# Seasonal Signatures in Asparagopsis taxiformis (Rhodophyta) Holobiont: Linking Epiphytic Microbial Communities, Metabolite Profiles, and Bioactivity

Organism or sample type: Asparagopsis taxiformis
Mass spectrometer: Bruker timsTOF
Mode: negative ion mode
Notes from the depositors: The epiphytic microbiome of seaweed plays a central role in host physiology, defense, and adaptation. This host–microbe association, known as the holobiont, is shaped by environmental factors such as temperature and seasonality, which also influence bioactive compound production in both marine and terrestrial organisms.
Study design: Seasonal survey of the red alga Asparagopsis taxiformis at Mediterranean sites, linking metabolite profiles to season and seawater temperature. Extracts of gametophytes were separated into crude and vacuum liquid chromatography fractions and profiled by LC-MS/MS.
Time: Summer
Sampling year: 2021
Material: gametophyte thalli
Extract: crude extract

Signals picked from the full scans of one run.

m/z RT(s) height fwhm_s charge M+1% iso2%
512.334 434 3.9e3 7 - - -
290.156 434 3.9e3 10 - - -
451.201 434 3.8e3 13 - - -
246.825 434 3.7e3 42 - - -
533.126 434 3.4e3 15 - - -
768.441 434 3.0e3 21 - - -
594.542 434 2.9e3 19 - - -
607.315 434 2.8e3 7 - - -
417.223 434 2.7e3 23 - - -
290.816 434 2.6e3 26 - - -
453.199 434 2.2e3 11 - - -
459.275 434 2.1e3 7 - - -
548.300 434 2.1e3 7 - - -
531.128 434 2.0e3 17 - - -
718.457 436 9.3e3 23 - - -
295.228 436 6.9e3 15 - - -
291.830 436 4.4e3 24 - - -
707.169 436 2.7e3 11 - - -
374.838 436 2.6e3 6 - - -
651.341 436 2.1e3 7 - - -
695.366 436 1.9e3 6 - - -
220.829 436 1.8e3 20 - - -
522.734 436 1.8e3 31 - - -
497.288 436 1.5e3 9 - - -
435.274 438 7.1e3 9 1 33 -
476.278 438 5.9e3 7 1 30 -
219.139 438 4.0e3 7 - - -
365.236 438 3.2e3 9 - - -
766.444 438 2.6e3 21 - - -
440.810 438 1.6e3 32 - - -
704.932 438 1.2e3 12 - - -
319.228 439 8.1e3 7 - - -
524.278 439 7.7e3 7 - - -
509.288 439 7.2e3 11 1 20 -
569.318 439 6.3e3 8 - - -
504.354 439 4.1e3 7 - - -
438.813 439 1.7e3 36 - - -
463.291 441 6.3e3 11 - - -
653.321 441 5.5e3 9 - - -
549.143 441 5.5e3 7 - - -
413.338 441 5.3e3 6 - - -
523.308 441 5.2e3 20 - - -
547.146 441 4.9e3 6 - - -
411.274 441 4.6e3 10 - - -
660.135 441 3.6e3 10 - - -
292.814 441 2.5e3 26 - - -
561.009 441 1.7e3 11 - - -
287.223 442 9.5e3 59 1 20 -
540.330 442 4.9e3 7 - - -
578.346 442 4.6e3 11 1 46 -
648.216 442 2.5e3 9 - - -
518.739 442 2.2e3 35 - - -
518.723 442 2.1e3 19 - - -
458.718 442 2.1e3 38 - - -
516.724 442 1.8e3 13 - - -
435.253 442 1.6e3 7 - - -
225.186 444 7.4e3 10 - - -
675.356 444 6.6e3 7 - - -
464.278 444 5.6e3 7 - - -
689.351 444 4.1e3 6 - - -
781.286 444 3.8e3 6 - - -
459.174 444 2.4e3 8 - - -
460.716 444 2.4e3 44 - - -
520.735 444 2.3e3 39 - - -
386.886 444 2.1e3 8 - - -
283.228 445 5.7e3 10 - - -
688.921 445 4.5e3 12 - - -
686.923 445 3.7e3 10 - - -
285.243 445 3.2e3 8 - - -
461.173 445 2.4e3 7 - - -
462.713 445 2.0e3 28 - - -
395.259 445 1.9e3 7 - - -
303.173 447 2.7e3 14 - - -
352.285 447 2.6e3 21 - - -
353.189 447 2.5e3 8 - - -
457.740 447 2.3e3 36 - - -
156.928 447 1.6e3 57 - - -
564.293 448 9.6e3 9 1 36 -
622.200 448 7.9e3 7 - - -
759.338 448 5.0e3 5 - - -
253.217 448 4.1e3 10 - - -
379.191 448 2.6e3 9 - - -
495.151 448 2.4e3 16 - - -
188.905 448 1.7e3 38 - - -
331.227 448 1.4e3 7 - - -
690.919 448 1.2e3 8 - - -
359.067 449 6.7e3 5 - - -
126.936 449 5.6e3 125 - - -
469.121 449 3.7e3 7 - - -
497.149 449 2.7e3 18 - - -
785.371 449 2.2e3 5 - - -
323.258 449 2.0e3 14 - - -
748.150 449 1.9e3 7 - - -
573.326 449 1.7e3 5 - - -
736.908 449 1.6e3 7 - - -
483.115 449 1.6e3 6 - - -
632.536 451 9.0e3 9 - - -
447.139 451 8.3e3 9 1 24 -
548.615 451 6.0e3 9 - - -
128.933 451 4.7e3 120 - - -
626.542 451 4.4e3 9 - - -
734.908 451 3.9e3 12 - - -
394.791 451 3.6e3 7 - - -
524.301 451 3.0e3 10 - - -
537.306 451 2.9e3 10 - - -
642.973 451 2.6e3 12 - - -
597.327 451 2.2e3 10 - - -
776.460 451 2.0e3 6 - - -
644.971 451 1.8e3 9 - - -
684.525 451 1.8e3 6 - - -
646.551 451 1.7e3 6 - - -
184.864 451 1.6e3 10 - - -
628.541 452 9.4e3 9 - - -
550.613 452 5.6e3 9 - - -
461.289 452 4.5e3 7 1 37 -
799.386 452 3.6e3 6 - - -
634.534 452 3.5e3 9 - - -
552.610 452 3.1e3 7 - - -
546.617 452 3.0e3 9 - - -
679.388 452 3.0e3 9 - - -
319.019 452 2.8e3 6 - - -
648.550 452 2.6e3 7 - - -
396.788 452 2.6e3 7 - - -
449.327 452 2.6e3 6 - - -
502.293 452 2.5e3 9 - - -
172.941 452 2.5e3 62 - - -
526.351 452 2.3e3 9 - - -
406.790 452 2.2e3 7 - - -
733.185 452 1.8e3 10 - - -
276.799 452 1.4e3 28 - - -
520.302 452 1.4e3 10 - - -
552.295 452 1.3e3 10 - - -
354.996 454 4.5e3 6 - - -
313.238 454 3.6e3 10 - - -
739.411 454 2.7e3 6 - - -
532.304 454 1.9e3 8 - - -
523.633 454 1.8e3 10 - - -
298.172 454 1.7e3 8 - - -
461.268 454 1.4e3 7 - - -
443.141 454 1.4e3 10 - - -
452.277 455 8.8e3 12 1 25 -
716.942 455 3.5e3 9 - - -
340.285 455 3.3e3 7 - - -
844.853 455 2.0e3 6 - - -
526.293 456 7.7e3 7 1 34 -
354.301 456 7.3e3 5 - - -
719.366 456 4.6e3 7 - - -
243.196 456 4.3e3 45 - - -
604.361 456 2.4e3 8 - - -
831.436 456 2.2e3 5 - - -
370.818 456 1.8e3 47 - - -
686.150 458 5.2e3 10 - - -
369.300 458 4.2e3 10 1 34 -
648.215 458 3.7e3 10 - - -
657.385 458 3.1e3 10 - - -
379.167 458 2.5e3 10 - - -
377.169 458 2.5e3 10 - - -
570.376 458 2.4e3 5 - - -
688.152 458 2.4e3 7 - - -
576.330 459 3.1e3 11 - - -
701.297 459 2.2e3 6 - - -
345.246 459 2.0e3 9 - - -
419.151 459 1.5e3 12 - - -
636.215 460 3.7e3 7 - - -
321.243 460 3.4e3 9 - - -
327.253 460 3.3e3 6 - - -
480.307 462 9.1e3 9 1 40 -
381.231 462 8.5e3 6 - - -
409.235 462 6.3e3 7 - - -
556.325 462 5.8e3 9 - - -
621.219 462 2.7e3 15 1 55 -
285.044 462 2.5e3 7 - - -
563.025 462 2.0e3 11 - - -
278.140 464 6.4e3 6 - - -
466.294 464 5.0e3 11 - - -
371.316 464 3.7e3 7 - - -
353.215 464 2.9e3 16 - - -
317.188 464 2.7e3 20 - - -
144.965 464 1.6e3 51 - - -
299.201 465 5.8e3 5 - - -
471.160 465 5.5e3 5 - - -
768.870 465 5.2e3 8 - - -
469.162 465 5.0e3 5 - - -
764.218 465 3.9e3 13 1 39 45
330.969 465 2.4e3 7 - - -
575.342 465 1.9e3 8 - - -
578.307 465 1.5e3 10 - - -
269.212 465 1.5e3 14 - - -
425.257 467 6.0e3 6 - - -
267.233 467 5.5e3 8 - - -
303.209 467 4.3e3 6 - - -
539.322 467 3.5e3 14 - - -
770.868 467 3.4e3 8 - - -
896.783 467 1.6e3 6 - - -
413.290 468 4.5e3 11 - - -
753.327 468 4.3e3 5 - - -
437.267 468 2.6e3 8 - - -
616.324 468 2.5e3 5 - - -
678.122 468 1.7e3 7 - - -
471.756 468 1.6e3 16 - - -
